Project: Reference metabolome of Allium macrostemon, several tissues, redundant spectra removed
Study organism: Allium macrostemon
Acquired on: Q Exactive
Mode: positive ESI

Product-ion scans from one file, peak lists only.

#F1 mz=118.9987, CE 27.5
- SMALL: 86.0192; 73.0115; 58.9959; 78.9679; 70.9958
- LARGE: 85.0114; 118.9987; 55.0552; 75.0271; 91.0549

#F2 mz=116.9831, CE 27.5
- SMALL: 58.9959; 73.0115; 84.0035; 115.0547; 76.9337
- LARGE: 116.9831

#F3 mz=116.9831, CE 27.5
- SMALL: 58.9959; 84.0035; 73.0114; 89.0392; 76.9337; 115.0547; 91.0549
- LARGE: 116.9831

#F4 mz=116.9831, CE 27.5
- SMALL: 84.0035; 58.9959; 73.0115; 115.0547; 89.0391
- LARGE: 116.9831

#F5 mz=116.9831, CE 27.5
- SMALL: 58.9959; 73.0115; 84.0036; 89.0392; 70.1006; 76.9336; 91.0549; 115.0546
- LARGE: 116.9831

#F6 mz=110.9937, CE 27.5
- SMALL: 88.0049; 97.0101; 55.0552; 110.9938; 83.0499
- LARGE: 62.9908; 65.0064; 63.9986

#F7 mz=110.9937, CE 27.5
- SMALL: 88.0049; 97.0101; 110.9938; 83.0499; 69.0707
- LARGE: 62.9908; 65.0064; 63.9986; 55.0551

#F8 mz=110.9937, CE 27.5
- SMALL: 110.9938
- LARGE: 62.9908; 65.0064; 63.9986

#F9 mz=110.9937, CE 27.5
- SMALL: 55.0552; 97.0101; 88.0049; 110.9938; 83.0499
- LARGE: 62.9908; 65.0064; 63.9986

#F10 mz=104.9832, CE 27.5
- SMALL: 70.9958; 58.9959; 72.0036
- LARGE: 61.0116; 104.9832

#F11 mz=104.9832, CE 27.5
- SMALL: 58.9959
- LARGE: 61.0115; 104.9832; 72.0036; 70.9958

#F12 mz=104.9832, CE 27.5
- SMALL: 70.9958; 72.0036; 58.9959
- LARGE: 61.0116; 104.9832

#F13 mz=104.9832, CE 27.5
- SMALL: 70.9958; 72.0036; 58.9960
- LARGE: 61.0116; 104.9832

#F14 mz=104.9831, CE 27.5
- SMALL: 70.9958; 72.0036; 58.9959
- LARGE: 61.0115; 104.9832

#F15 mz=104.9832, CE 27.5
- SMALL: 70.9958; 72.0036; 58.9959
- LARGE: 61.0115; 104.9832

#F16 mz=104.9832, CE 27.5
- SMALL: 70.9958; 72.0036; 58.9959
- LARGE: 61.0116; 104.9832

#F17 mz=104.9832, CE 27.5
- SMALL: 70.9958; 72.0036; 58.9959
- LARGE: 61.0116; 104.9832

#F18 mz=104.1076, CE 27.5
- SMALL: 58.0660; 87.0447
- LARGE: 104.1075; 60.0817

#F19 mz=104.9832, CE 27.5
- SMALL: 70.9958; 72.0036; 58.9959
- LARGE: 61.0115; 104.9832

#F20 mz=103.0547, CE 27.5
- SMALL: 77.0393; 51.0239; 81.0343; 70.0568; 55.0188; 70.0528
- LARGE: 103.0548; 95.0498; 53.0395

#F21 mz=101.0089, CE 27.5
- SMALL: 59.0500; 77.0087; 83.0150; 68.0265; 84.0816; 60.9585; 57.0344; 55.0187; 56.0505; 82.9807; 58.9986; 79.0185; 83.0080; 70.9986; 58.9617; 71.9528; 75.0105; 83.0498; 90.0157; 85.0290; 89.0027; 68.0027
- LARGE: 101.0089; 56.9657; 91.9860; 73.0292; 55.0551; 98.9760

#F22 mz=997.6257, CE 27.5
- LARGE: 184.0735; 86.0971; 520.3402; 125.0001

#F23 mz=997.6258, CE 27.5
- SMALL: 502.3296; 71.0738; 98.9847
- LARGE: 184.0735; 104.1075; 520.3402; 86.0971; 125.0001

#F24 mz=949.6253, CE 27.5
- SMALL: 478.3297; 71.0738; 313.2746
- LARGE: 184.0736; 104.1075; 496.3401; 86.0971; 125.0001

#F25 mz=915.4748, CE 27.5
- SMALL: 339.1078; 253.1955; 89.0392; 149.0600; 271.2058; 321.0972; 157.1015
- LARGE: 177.0548; 145.0285; 117.0339

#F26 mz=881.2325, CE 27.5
- SMALL: 688.1777
- LARGE: 881.2327; 687.1743

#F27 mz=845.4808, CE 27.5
- SMALL: 126.1257; 781.1180; 112.8460; 278.7873; 75.9791; 113.0650; 106.9976
- LARGE: 845.4811

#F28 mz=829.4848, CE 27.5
- SMALL: 81.0705; 519.2905; 748.5828; 93.0703; 79.0552; 91.0551; 95.0862; 66.9520
- LARGE: 829.4888

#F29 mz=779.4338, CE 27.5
- SMALL: 184.0734; 86.0972; 125.0001; 715.9625; 556.8928; 589.1605; 519.3868
- LARGE: 779.4341

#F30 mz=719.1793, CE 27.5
- SMALL: 70.7410
- LARGE: 719.1794; 525.1220
